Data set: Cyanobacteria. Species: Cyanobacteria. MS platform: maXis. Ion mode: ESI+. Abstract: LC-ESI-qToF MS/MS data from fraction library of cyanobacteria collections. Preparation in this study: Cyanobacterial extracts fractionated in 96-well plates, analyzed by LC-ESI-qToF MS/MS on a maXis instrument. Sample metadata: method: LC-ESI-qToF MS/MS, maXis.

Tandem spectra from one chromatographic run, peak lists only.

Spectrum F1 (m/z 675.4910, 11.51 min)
147.0573 (23), 226.9578 (23), 232.9114 (27), 330.2381 (35), 344.2036 (22), 348.2505 (47), 373.2827 (34), 373.3211 (36), 408.2158 (21), 417.2627 (33), 420.2142 (59), 435.2783 (136), 536.3174 (23), 559.4305 (29), 571.4631 (32), 588.4581 (83), 589.4603 (65), 590.4703 (24), 595.5486 (23), 605.3785 (43), 613.4842 (30), 636.4205 (39), 637.3988 (26), 657.4782 (39), 672.5272 (28), 673.5173 (46), 673.5833 (22), 675.4914 (999)

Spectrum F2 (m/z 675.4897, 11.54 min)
129.9942 (69), 142.9379 (81), 237.1422 (73), 293.2820 (66), 300.0243 (66), 348.2479 (123), 402.2021 (70), 403.2245 (76), 420.2112 (138), 422.2136 (72), 435.2837 (95), 436.2839 (125), 505.3582 (73), 540.9263 (70), 588.4612 (308), 589.4706 (199), 605.3856 (81), 613.5005 (70), 632.4402 (75), 637.4176 (98), 638.3900 (67), 657.4742 (155), 658.4727 (108), 671.5134 (98), 672.4000 (146), 672.4455 (72), 673.4075 (129), 675.4880 (999)

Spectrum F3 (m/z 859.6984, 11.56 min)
181.0592 (189), 209.0770 (186), 270.9872 (216), 310.1298 (163), 329.0202 (169), 329.1312 (166), 377.2631 (242), 449.3000 (232), 494.5656 (226), 542.3173 (176), 552.5033 (275), 583.2490 (431), 587.2301 (169), 589.4448 (199), 603.4581 (193), 605.2332 (382), 615.3423 (166), 659.5189 (163), 660.4256 (232), 706.4796 (166), 729.6362 (166), 745.6039 (202), 757.5925 (448), 758.5839 (256), 795.4909 (189), 841.7147 (206), 857.6995 (186), 859.6966 (999)

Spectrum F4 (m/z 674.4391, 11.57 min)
142.9358 (103), 232.9096 (72), 233.9145 (62), 285.1500 (61), 289.1531 (72), 292.1966 (62), 325.1393 (63), 371.1523 (55), 375.1852 (57), 379.1838 (111), 427.6588 (74), 431.3172 (55), 435.2867 (65), 435.3191 (57), 448.1937 (55), 557.4797 (58), 570.4482 (80), 588.4764 (80), 604.1721 (59), 605.3785 (95), 619.4863 (59), 632.4277 (67), 637.4357 (65), 641.4275 (58), 670.9688 (90), 672.4249 (58), 672.7795 (58), 674.4393 (999)

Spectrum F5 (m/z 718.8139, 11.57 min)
113.9642 (147), 212.0920 (153), 221.1128 (135), 286.1120 (132), 311.2207 (147), 384.2832 (147), 396.2268 (147), 401.3141 (135), 494.5705 (216), 566.8793 (138), 579.4050 (135), 585.4904 (150), 604.5265 (366), 605.5234 (315), 623.3708 (141), 648.4084 (270), 649.4146 (204), 650.4355 (309), 650.9891 (132), 656.3929 (126), 697.4070 (120), 700.5640 (132), 713.9969 (159), 715.8829 (126), 716.3823 (138), 716.5716 (195), 716.7950 (153), 718.8175 (999)

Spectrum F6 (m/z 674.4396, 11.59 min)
109.1014 (54), 125.9339 (64), 142.9394 (62), 195.0593 (61), 226.9611 (59), 293.2227 (56), 380.1902 (59), 394.2028 (60), 399.2211 (71), 421.2276 (67), 422.2371 (57), 435.2929 (54), 444.9656 (77), 550.2598 (54), 588.4548 (116), 589.4773 (81), 605.3873 (96), 605.4375 (54), 606.5055 (55), 607.3929 (62), 612.2535 (54), 632.4232 (60), 637.4124 (70), 658.6155 (57), 671.4980 (75), 671.5698 (66), 672.4249 (111), 674.4385 (999)

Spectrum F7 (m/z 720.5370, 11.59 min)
142.9400 (97), 169.0502 (93), 226.9491 (184), 227.1051 (99), 309.2766 (91), 349.1854 (101), 362.9374 (180), 383.2127 (99), 399.2290 (97), 438.5324 (97), 480.5136 (97), 495.5650 (93), 562.5213 (95), 604.5276 (256), 605.5296 (173), 645.5852 (114), 650.4468 (160), 653.1874 (101), 664.4561 (108), 685.4368 (97), 717.3805 (91), 717.8000 (158), 717.9459 (95), 718.4167 (213), 718.4650 (175), 718.5400 (97), 718.8188 (999), 720.5329 (575)

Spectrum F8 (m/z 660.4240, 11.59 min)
222.1478 (82), 243.1733 (92), 267.1753 (84), 372.1668 (102), 392.1823 (88), 409.1838 (86), 409.2315 (82), 420.1978 (96), 426.2173 (92), 430.9099 (82), 432.2104 (108), 438.2242 (269), 439.2268 (82), 469.9409 (86), 560.4370 (88), 576.4515 (86), 577.4866 (90), 593.3754 (184), 620.7328 (82), 629.3854 (82), 638.7415 (92), 645.4487 (88), 656.5241 (98), 657.3799 (139), 657.6047 (90), 658.3663 (82), 658.4558 (200), 660.4220 (999)

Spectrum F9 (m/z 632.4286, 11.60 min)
67.9246 (88), 144.0808 (116), 163.1130 (157), 164.0420 (113), 191.1571 (127), 226.9563 (412), 254.2963 (99), 288.9310 (92), 296.3253 (95), 316.2453 (113), 359.2539 (102), 361.2034 (99), 362.9262 (208), 363.2699 (83), 367.3526 (102), 405.2881 (113), 430.9157 (106), 444.2355 (116), 494.5486 (99), 498.8977 (245), 517.0563 (97), 520.5695 (86), 529.8234 (104), 575.4716 (99), 612.4806 (106), 613.4689 (88), 629.4800 (208), 632.4319 (999)

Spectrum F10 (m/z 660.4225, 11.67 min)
184.8836 (328), 283.2323 (321), 283.2692 (277), 328.1622 (299), 330.7487 (299), 396.2151 (627), 403.2547 (460), 408.2322 (292), 420.2216 (299), 421.2646 (700), 422.2291 (285), 435.3045 (306), 436.2702 (394), 438.2285 (321), 480.5619 (314), 495.5850 (350), 576.4617 (999), 576.6374 (292), 577.4570 (401), 592.3658 (336), 620.4319 (357), 620.4754 (299), 634.4637 (285), 647.4933 (299), 656.7071 (292), 657.3679 (693), 658.5115 (372), 658.9173 (365)

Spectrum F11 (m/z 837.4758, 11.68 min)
141.1219 (76), 223.1394 (74), 226.9516 (129), 227.9574 (79), 269.0814 (74), 287.1440 (81), 291.1989 (74), 314.2767 (78), 469.1512 (83), 481.3555 (81), 529.5756 (87), 551.5143 (119), 566.8874 (117), 581.2729 (124), 583.2531 (332), 585.4546 (114), 586.4847 (96), 604.4384 (83), 610.2945 (74), 613.4733 (104), 632.4334 (139), 637.4087 (97), 665.4684 (79), 699.0132 (89), 702.8622 (97), 761.6674 (78), 767.5337 (79), 837.4770 (999)

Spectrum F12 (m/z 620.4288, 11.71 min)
142.9406 (77), 164.9220 (103), 249.2554 (89), 265.2779 (91), 278.0933 (130), 282.3125 (122), 283.3115 (77), 310.9927 (101), 334.2310 (242), 348.9095 (83), 352.2483 (170), 376.2838 (85), 381.1686 (141), 450.3030 (87), 493.5602 (97), 511.2331 (83), 520.5765 (95), 524.4896 (91), 539.5912 (91), 572.5323 (85), 577.5624 (89), 587.3751 (79), 602.4871 (110), 604.4380 (110), 617.4097 (89), 617.4573 (139), 618.4125 (166), 620.4258 (999)

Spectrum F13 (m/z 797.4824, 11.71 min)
147.1180 (71), 158.9605 (73), 461.2732 (84), 480.2239 (71), 514.3563 (89), 538.3576 (80), 541.2286 (99), 541.2800 (75), 550.4865 (84), 613.3892 (80), 637.4019 (78), 662.4473 (136), 663.4418 (77), 664.4640 (260), 665.4506 (145), 713.5229 (237), 713.6859 (85), 715.5439 (110), 717.5273 (89), 729.4710 (136), 730.3463 (80), 792.6552 (82), 793.3278 (89), 793.5460 (98), 794.5395 (75), 795.5312 (103), 795.5746 (106), 797.4814 (999)

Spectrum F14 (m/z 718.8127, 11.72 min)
163.0692 (84), 166.9704 (82), 214.1637 (106), 243.9302 (88), 260.0431 (90), 325.2758 (80), 344.1563 (78), 349.2888 (88), 379.9149 (77), 407.2080 (90), 433.2207 (77), 442.2687 (78), 535.3834 (82), 539.4618 (92), 603.3851 (77), 638.4122 (86), 650.4468 (92), 651.4609 (80), 657.3929 (77), 657.4338 (80), 658.4547 (93), 662.4390 (90), 666.8668 (138), 712.8915 (82), 716.4774 (103), 716.6053 (120), 716.7989 (106), 718.8177 (999)

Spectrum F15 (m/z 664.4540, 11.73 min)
158.9619 (63), 200.9538 (40), 226.9516 (45), 266.9863 (40), 280.2588 (48), 294.9377 (42), 335.1894 (52), 362.9229 (95), 409.1977 (85), 430.9163 (71), 532.3590 (41), 543.4736 (46), 580.4515 (43), 593.3872 (43), 598.8196 (41), 644.4875 (58), 644.5734 (64), 650.5168 (44), 660.4167 (41), 660.5314 (52), 661.2915 (45), 661.4560 (106), 662.3433 (44), 662.4436 (462), 662.5677 (107), 662.6626 (45), 662.7472 (51), 664.4574 (999)

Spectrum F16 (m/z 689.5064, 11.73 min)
144.9347 (72), 266.2162 (82), 292.1975 (72), 321.2440 (69), 348.2601 (69), 373.2809 (84), 435.2828 (130), 436.2845 (151), 531.8632 (82), 543.4504 (69), 602.4701 (265), 603.4776 (103), 605.4367 (90), 605.4795 (80), 618.4066 (85), 620.4328 (162), 620.5139 (87), 623.3914 (146), 628.5092 (72), 631.5583 (72), 632.4039 (69), 638.4440 (67), 650.4413 (80), 685.4465 (138), 686.4291 (106), 687.4614 (146), 687.5398 (106), 689.5070 (999)

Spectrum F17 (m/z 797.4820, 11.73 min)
158.9634 (79), 166.9322 (77), 191.0881 (89), 195.0979 (89), 226.9548 (129), 271.2337 (75), 271.9947 (80), 307.1937 (77), 319.2221 (84), 328.1977 (77), 389.2197 (82), 396.1765 (75), 413.1542 (80), 478.2689 (82), 494.5687 (101), 516.1917 (84), 662.4446 (178), 663.4504 (126), 664.4627 (126), 665.5073 (91), 703.2234 (91), 713.5351 (206), 714.5400 (89), 731.4243 (93), 795.4499 (91), 795.5491 (176), 795.7338 (82), 797.4828 (999)

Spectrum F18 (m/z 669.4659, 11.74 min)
149.1336 (187), 172.1119 (166), 197.1548 (171), 226.9548 (402), 268.1941 (171), 280.2588 (171), 283.2648 (333), 298.2774 (211), 308.2509 (171), 343.2643 (215), 350.2686 (183), 384.4053 (183), 390.2648 (268), 391.1577 (195), 413.3141 (183), 442.8685 (175), 562.5031 (191), 587.4296 (187), 588.5106 (199), 605.3807 (272), 631.3933 (211), 632.4406 (183), 642.2109 (183), 666.4608 (329), 667.3549 (166), 667.4080 (715), 667.5039 (430), 669.4680 (999)

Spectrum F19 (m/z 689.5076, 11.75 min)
128.0329 (31), 164.9201 (29), 231.1902 (27), 272.1933 (30), 319.1896 (26), 373.2827 (26), 395.1715 (27), 418.2761 (27), 427.1835 (28), 435.2844 (150), 436.2874 (27), 510.5919 (33), 557.4446 (27), 571.3685 (27), 584.4639 (31), 602.4803 (168), 603.4854 (87), 604.4954 (31), 612.4850 (30), 620.4279 (31), 650.4697 (26), 654.6736 (30), 662.0831 (27), 685.4375 (30), 686.4394 (74), 687.4524 (28), 687.6197 (43), 689.5078 (999)

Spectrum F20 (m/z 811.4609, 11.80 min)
164.9323 (42), 230.9898 (38), 273.1797 (42), 286.9680 (38), 329.0142 (73), 334.2421 (37), 369.1962 (38), 453.3026 (38), 495.5833 (42), 530.3992 (38), 555.2191 (290), 556.2208 (71), 583.2540 (516), 584.2572 (97), 585.2547 (70), 587.3852 (43), 589.4820 (46), 637.2768 (40), 674.4319 (91), 675.4415 (95), 677.4132 (55), 677.4705 (109), 678.4548 (40), 742.4247 (60), 809.2573 (38), 809.5173 (99), 809.6617 (71), 811.4589 (999)

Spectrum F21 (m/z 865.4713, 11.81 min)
142.9408 (81), 158.9631 (65), 213.1254 (72), 226.9484 (77), 231.1531 (61), 239.2379 (61), 288.9924 (61), 312.1663 (63), 351.2109 (72), 391.2870 (61), 397.2698 (63), 398.6991 (65), 441.4240 (73), 497.3393 (63), 507.3396 (73), 583.2566 (89), 584.2522 (70), 591.5115 (61), 592.2597 (62), 593.3795 (65), 664.4512 (112), 797.4772 (999), 798.4791 (278), 799.4859 (113), 817.5866 (80), 861.7078 (200), 863.4893 (200), 865.4747 (228)

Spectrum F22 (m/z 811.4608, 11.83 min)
91.9389 (32), 121.0680 (37), 146.1161 (264), 147.1181 (30), 211.2120 (35), 270.9827 (45), 300.9604 (32), 329.0277 (73), 333.2676 (30), 417.3386 (32), 555.2191 (245), 556.2245 (46), 582.5331 (31), 583.2492 (239), 584.2526 (77), 584.3118 (40), 585.2641 (91), 589.4823 (53), 644.4407 (35), 655.7767 (30), 674.4391 (67), 675.4422 (76), 676.4357 (65), 742.4272 (30), 808.4729 (32), 809.5522 (38), 809.6406 (55), 811.4591 (999)

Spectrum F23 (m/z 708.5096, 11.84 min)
104.9913 (101), 272.2535 (117), 329.2579 (111), 383.1440 (154), 439.2025 (353), 440.2010 (133), 495.2661 (999), 496.2634 (345), 551.3257 (523), 552.3227 (250), 553.3353 (125), 607.3966 (176), 608.3939 (115), 633.1736 (103), 637.4156 (123), 644.4162 (234), 663.4490 (632), 664.4617 (398), 665.4665 (156), 671.3107 (176), 673.3363 (142), 704.0720 (109), 705.3036 (105), 705.3793 (131), 705.5140 (146), 705.8019 (154), 706.4853 (273), 708.5067 (857)

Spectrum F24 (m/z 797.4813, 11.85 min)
107.0734 (15), 109.1031 (22), 136.1104 (50), 137.1151 (26), 138.1256 (17), 270.9867 (51), 288.9922 (27), 295.1127 (15), 305.1663 (15), 354.1559 (15), 435.3027 (16), 494.5625 (16), 495.2995 (15), 523.6097 (15), 541.2430 (34), 542.2419 (18), 549.0167 (15), 641.4834 (19), 662.5057 (17), 664.4406 (21), 713.5381 (15), 727.5615 (18), 728.4261 (16), 793.5623 (23), 794.6542 (21), 795.5400 (23), 795.5975 (42), 797.4803 (999)

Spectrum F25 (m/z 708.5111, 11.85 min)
142.9363 (45), 363.1674 (43), 383.1374 (95), 419.2759 (44), 428.2707 (41), 439.2013 (224), 440.2063 (77), 495.2653 (999), 496.2679 (426), 497.2754 (105), 551.3282 (456), 552.3321 (251), 553.3290 (65), 607.3909 (197), 608.4055 (51), 637.4015 (121), 643.1075 (43), 644.4271 (74), 659.9572 (42), 663.4533 (608), 664.4575 (165), 665.4570 (132), 666.4534 (52), 671.3174 (91), 705.4924 (75), 705.5797 (47), 706.4871 (51), 708.5071 (574)

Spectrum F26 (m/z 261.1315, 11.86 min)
178.9961 (62), 179.0973 (58), 226.0288 (64), 259.1165 (83), 259.2319 (55), 261.1305 (999)

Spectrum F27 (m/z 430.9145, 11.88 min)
158.9655 (132), 226.9504 (999), 227.9599 (85), 243.8185 (111), 283.2682 (87), 294.9426 (89), 297.2810 (98), 309.2751 (72), 310.2755 (53), 311.2920 (243), 312.3024 (68), 313.3066 (85), 362.9300 (153), 380.8310 (81), 388.2263 (83), 415.2637 (87), 427.2232 (87), 428.2563 (98), 428.3382 (68), 428.3786 (236), 429.1797 (94), 429.3124 (219), 429.3865 (94)

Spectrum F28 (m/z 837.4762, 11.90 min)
81.0750 (56), 172.0908 (53), 173.0779 (731), 174.0788 (102), 175.1218 (108), 176.1613 (65), 177.1371 (56), 179.1188 (60), 226.9479 (105), 227.9541 (64), 242.9276 (55), 270.9909 (81), 288.9844 (54), 316.1914 (59), 377.2742 (54), 430.9160 (77), 566.8859 (75), 581.2399 (121), 582.2338 (67), 582.2533 (78), 582.3175 (61), 583.2534 (295), 584.2519 (84), 586.4742 (84), 702.8480 (120), 702.9060 (53), 835.5449 (61), 837.4730 (999)

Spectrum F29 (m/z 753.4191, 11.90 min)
94.0646 (63), 151.0718 (58), 313.2667 (78), 314.2781 (61), 372.2043 (58), 443.2575 (59), 447.9080 (57), 551.3234 (70), 620.4255 (98), 639.8872 (71), 685.4346 (999), 686.4379 (306), 686.5192 (65), 687.4398 (140), 696.3447 (57), 700.3704 (57), 709.3838 (195), 710.3809 (115), 711.3816 (194), 712.3810 (69), 713.3959 (66), 737.4316 (57), 749.8406 (59), 749.9086 (61), 750.5311 (129), 751.3209 (59), 751.5105 (121), 753.4244 (139)

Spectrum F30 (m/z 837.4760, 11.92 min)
172.0966 (132), 173.0779 (858), 174.1096 (47), 175.0884 (51), 175.1226 (91), 177.1395 (104), 179.1223 (49), 226.9484 (61), 265.9595 (48), 278.9341 (55), 362.9371 (51), 425.2678 (49), 566.9012 (76), 581.2361 (141), 583.2553 (222), 584.2505 (107), 585.2687 (70), 585.4531 (67), 586.2624 (50), 615.4944 (107), 632.4617 (50), 634.8707 (92), 637.4063 (83), 685.4272 (59), 769.5412 (74), 770.8500 (49), 815.2729 (48), 837.4754 (999)

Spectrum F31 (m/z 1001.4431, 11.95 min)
135.1203 (158), 158.9557 (112), 331.2115 (114), 335.1347 (155), 335.2171 (160), 337.1069 (329), 338.1137 (197), 340.4090 (110), 341.1749 (149), 341.2750 (261), 362.9384 (123), 564.2873 (110), 581.2394 (112), 607.3627 (133), 685.4470 (117), 686.4337 (160), 797.4812 (999), 798.4855 (249), 799.4757 (119), 837.4695 (167), 864.4854 (119), 865.4722 (402), 866.5149 (112), 867.4794 (114), 933.4473 (123), 998.7017 (185), 999.6436 (119), 1001.4427 (396)

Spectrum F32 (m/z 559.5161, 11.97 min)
122.9918 (58), 195.0700 (72), 209.9820 (75), 220.1378 (63), 225.1414 (69), 274.2409 (64), 303.2126 (85), 324.1611 (56), 405.3074 (59), 516.5305 (59), 526.3466 (61), 555.2559 (56), 557.3275 (61), 557.3659 (51), 557.4291 (130), 557.4879 (88), 557.5233 (59), 559.5165 (999)

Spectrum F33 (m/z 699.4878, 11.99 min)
158.9605 (241), 164.1106 (96), 226.9483 (164), 287.1977 (96), 298.3082 (99), 311.2955 (169), 387.2549 (101), 396.1961 (94), 409.2461 (114), 424.8904 (101), 427.2558 (202), 430.9119 (294), 430.9959 (107), 494.5573 (140), 566.8949 (96), 590.8203 (94), 599.3697 (96), 632.4222 (107), 669.4756 (272), 669.5360 (129), 669.9501 (96), 670.4695 (114), 671.4088 (94), 671.4676 (118), 696.6636 (169), 697.3666 (162), 697.6511 (206), 699.4868 (999)

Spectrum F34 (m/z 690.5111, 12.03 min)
111.1166 (82), 287.1879 (84), 309.2773 (89), 311.2978 (91), 337.2368 (104), 344.2571 (113), 384.3431 (100), 430.9179 (104), 449.3014 (111), 450.3062 (115), 495.5668 (102), 551.3478 (84), 554.9379 (135), 602.4702 (175), 607.4760 (95), 611.5688 (109), 620.4511 (93), 621.4128 (226), 631.7139 (84), 651.4283 (104), 686.4362 (999), 686.8282 (100), 687.4407 (817), 688.1119 (97), 688.4590 (547), 688.6028 (86), 688.7114 (111), 690.5090 (518)

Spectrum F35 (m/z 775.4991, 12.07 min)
142.9359 (130), 226.9549 (159), 249.0066 (86), 270.2701 (100), 292.1625 (86), 307.1892 (82), 311.2553 (90), 326.1376 (88), 378.8948 (84), 477.3190 (84), 494.5639 (114), 496.3182 (88), 496.4069 (82), 500.3951 (108), 549.4854 (459), 550.3647 (96), 550.4814 (82), 552.3414 (86), 563.3928 (86), 719.5806 (92), 741.2451 (82), 771.4604 (114), 772.5090 (130), 772.8660 (128), 773.0582 (92), 773.6334 (106), 773.8800 (118), 775.4955 (999)

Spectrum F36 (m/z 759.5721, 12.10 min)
71.0647 (90), 97.1008 (97), 142.9456 (161), 199.1297 (86), 216.9193 (105), 226.9532 (152), 287.1571 (92), 386.2607 (92), 407.0842 (86), 423.2056 (184), 425.3212 (88), 494.5733 (124), 518.4727 (96), 535.3208 (103), 554.3652 (101), 647.4551 (431), 648.4371 (204), 688.4459 (94), 689.4685 (292), 690.4716 (148), 755.4459 (116), 756.4590 (161), 756.5340 (311), 756.6335 (122), 757.0269 (176), 757.5399 (234), 757.6276 (94), 759.5729 (999)

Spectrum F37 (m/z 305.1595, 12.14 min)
177.0899 (66), 275.1911 (105), 285.9143 (94), 303.1077 (80), 303.1782 (80), 305.1590 (999)

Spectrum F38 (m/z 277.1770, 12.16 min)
102.0877 (81), 149.0278 (68), 206.1071 (51), 236.0570 (91), 239.8823 (72), 256.0638 (61), 275.1165 (130), 275.1682 (61), 275.1945 (75), 277.1801 (999)

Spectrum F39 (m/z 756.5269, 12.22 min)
146.1130 (109), 149.1137 (107), 158.9568 (103), 159.0809 (105), 168.9511 (109), 217.1094 (103), 249.1579 (103), 273.1076 (107), 301.2122 (101), 479.3692 (111), 495.3405 (133), 495.5649 (109), 535.3324 (109), 579.7404 (111), 621.4134 (151), 642.3754 (107), 647.4532 (129), 648.4578 (101), 688.4490 (201), 689.4528 (203), 691.4675 (149), 700.4586 (116), 711.3723 (111), 727.5035 (101), 736.9763 (118), 752.4054 (107), 753.5176 (160), 756.5223 (999)

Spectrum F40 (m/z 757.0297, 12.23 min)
191.1017 (193), 209.0805 (185), 227.9602 (243), 228.9558 (202), 271.0762 (180), 313.2752 (293), 342.0152 (189), 361.2477 (189), 429.3942 (243), 509.5255 (193), 527.5080 (207), 540.2701 (202), 556.8420 (229), 585.4821 (185), 619.7948 (220), 621.4162 (346), 647.4472 (315), 688.4648 (252), 691.4700 (202), 712.4023 (293), 753.3190 (185), 753.4809 (220), 753.5255 (243), 753.6266 (257), 753.6771 (324), 754.6984 (225), 755.1774 (198), 757.0300 (999)

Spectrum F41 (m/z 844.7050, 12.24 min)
127.1089 (117), 158.9708 (147), 226.9547 (99), 291.1940 (170), 292.1941 (99), 364.2458 (101), 371.1624 (128), 517.5170 (121), 545.4138 (110), 573.4726 (108), 585.2574 (110), 585.4462 (330), 585.4965 (121), 586.9903 (112), 587.2555 (103), 587.4546 (110), 587.4942 (105), 588.4039 (105), 675.3800 (99), 677.3882 (110), 689.4637 (105), 814.5798 (124), 840.4925 (296), 841.4918 (406), 841.6887 (999), 842.5231 (174), 842.6866 (692), 844.7086 (497)

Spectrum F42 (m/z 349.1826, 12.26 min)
191.0764 (73), 217.0155 (81), 263.1814 (85), 281.1715 (81), 287.1969 (87), 291.1565 (73), 298.7648 (112), 319.1135 (83), 347.1301 (181), 347.1789 (201), 347.2551 (69), 347.2941 (132), 349.1834 (999)

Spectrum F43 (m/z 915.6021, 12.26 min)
49.9623 (81), 181.0467 (72), 251.1377 (89), 305.8687 (115), 313.2709 (70), 314.2756 (77), 337.0674 (76), 362.2385 (93), 365.1191 (74), 371.1523 (125), 487.8992 (108), 495.5718 (93), 498.9910 (76), 521.2455 (72), 573.2417 (88), 579.2578 (105), 584.2726 (74), 607.2424 (76), 608.5581 (70), 618.2831 (74), 659.3560 (96), 671.4482 (76), 911.5373 (74), 911.5984 (74), 911.8079 (106), 913.5703 (122), 913.6960 (115), 915.6032 (999)

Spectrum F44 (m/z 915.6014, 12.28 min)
164.9294 (49), 347.1010 (66), 371.1673 (47), 475.7547 (48), 486.2869 (57), 493.3915 (59), 494.0726 (49), 494.5654 (70), 549.2490 (46), 565.2310 (63), 579.2434 (52), 591.2694 (48), 639.2872 (82), 659.3596 (133), 660.3631 (95), 661.3666 (97), 669.2479 (45), 753.5543 (53), 754.5352 (98), 776.4828 (44), 817.5450 (44), 839.5269 (52), 912.4782 (69), 912.5605 (49), 912.8188 (60), 913.6056 (44), 913.6617 (45), 915.5985 (999)

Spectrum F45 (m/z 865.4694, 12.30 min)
141.1266 (53), 142.9375 (48), 289.0017 (60), 327.2466 (53), 371.7595 (58), 390.0564 (46), 413.9758 (48), 463.3615 (58), 495.5487 (47), 518.4052 (48), 533.2562 (75), 541.2464 (63), 562.4688 (51), 592.2635 (127), 593.2774 (298), 614.4805 (48), 660.4598 (88), 797.4817 (999), 797.6857 (71), 798.4834 (476), 799.4865 (205), 800.4810 (62), 802.5382 (58), 861.6993 (180), 862.6068 (51), 862.6987 (52), 863.4949 (52), 865.4691 (839)

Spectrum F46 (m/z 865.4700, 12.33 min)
226.9434 (85), 232.9488 (71), 270.9843 (57), 291.1967 (86), 317.2090 (57), 354.1688 (54), 404.9481 (61), 484.9786 (55), 533.2549 (143), 553.4957 (60), 562.4323 (57), 583.2512 (77), 586.4667 (66), 592.2675 (110), 593.2747 (292), 609.2741 (91), 691.6049 (63), 794.7225 (61), 797.4844 (999), 797.5771 (137), 798.4852 (638), 799.4866 (239), 800.4803 (87), 860.7021 (78), 861.7079 (124), 862.7048 (89), 863.7144 (107), 865.4702 (705)

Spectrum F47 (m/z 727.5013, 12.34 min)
137.0617 (77), 233.8762 (65), 264.2645 (65), 337.0949 (55), 427.2456 (55), 455.2684 (56), 494.5669 (59), 521.3877 (62), 571.4261 (76), 658.4520 (60), 663.5286 (60), 664.4106 (55), 667.1117 (57), 672.0503 (79), 679.4950 (57), 684.9479 (60), 685.4374 (999), 686.2975 (56), 686.4420 (845), 686.5153 (103), 687.4474 (118), 699.0825 (57), 703.3677 (62), 710.5961 (77), 721.5347 (69), 723.4213 (72), 725.3942 (85), 725.5734 (65)

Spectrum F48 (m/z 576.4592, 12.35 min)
74.9108 (42), 172.0782 (40), 226.9672 (46), 254.2833 (44), 268.2988 (58), 278.2272 (53), 282.3120 (46), 284.3051 (53), 285.3026 (47), 291.1002 (43), 308.2555 (52), 334.2346 (70), 335.2518 (47), 340.9568 (44), 347.2586 (43), 422.2372 (53), 439.1579 (43), 475.6922 (42), 482.5357 (50), 492.5589 (46), 493.5468 (43), 509.2168 (41), 540.3519 (47), 541.3331 (56), 573.4151 (61), 573.5397 (80), 574.4357 (72), 576.4620 (999)

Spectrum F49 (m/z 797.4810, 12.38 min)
168.9534 (10), 198.9660 (17), 206.1316 (9), 226.9477 (29), 252.8813 (9), 270.9842 (26), 367.1787 (10), 430.9053 (17), 433.1534 (10), 434.4591 (9), 463.2833 (9), 494.5695 (21), 537.5763 (9), 541.2428 (25), 542.2496 (11), 559.8212 (10), 566.8972 (9), 595.4028 (9), 678.7432 (9), 725.5207 (12), 732.3737 (10), 793.5496 (17), 793.6232 (18), 794.5612 (28), 794.6451 (13), 795.4987 (12), 795.6735 (12), 797.4797 (999)

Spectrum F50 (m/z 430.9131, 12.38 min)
64.0255 (56), 128.1538 (64), 153.1207 (67), 158.9622 (157), 182.2238 (56), 185.0881 (59), 224.9285 (76), 226.9502 (999), 227.9532 (59), 252.7705 (68), 297.2869 (62), 309.2780 (95), 310.2838 (92), 311.2939 (183), 312.2916 (127), 313.2948 (45), 361.3105 (59), 366.1879 (54), 388.2682 (67), 390.9433 (53), 418.2079 (70), 428.2242 (54), 428.3724 (321), 429.1533 (65), 429.3206 (120), 429.3780 (76)

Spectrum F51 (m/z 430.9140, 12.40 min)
135.1152 (97), 158.9630 (249), 167.0293 (81), 191.0652 (68), 224.9764 (68), 226.0344 (77), 226.9505 (999), 227.9534 (111), 227.9748 (73), 228.9569 (82), 258.1239 (104), 284.2632 (82), 309.2709 (73), 310.2788 (72), 311.2906 (331), 312.2991 (136), 312.3730 (107), 314.2153 (88), 317.2104 (97), 344.1779 (70), 362.9354 (98), 364.9362 (77), 366.1462 (72), 387.1712 (72), 393.1621 (77), 428.3730 (424), 429.3137 (81), 429.3724 (244)
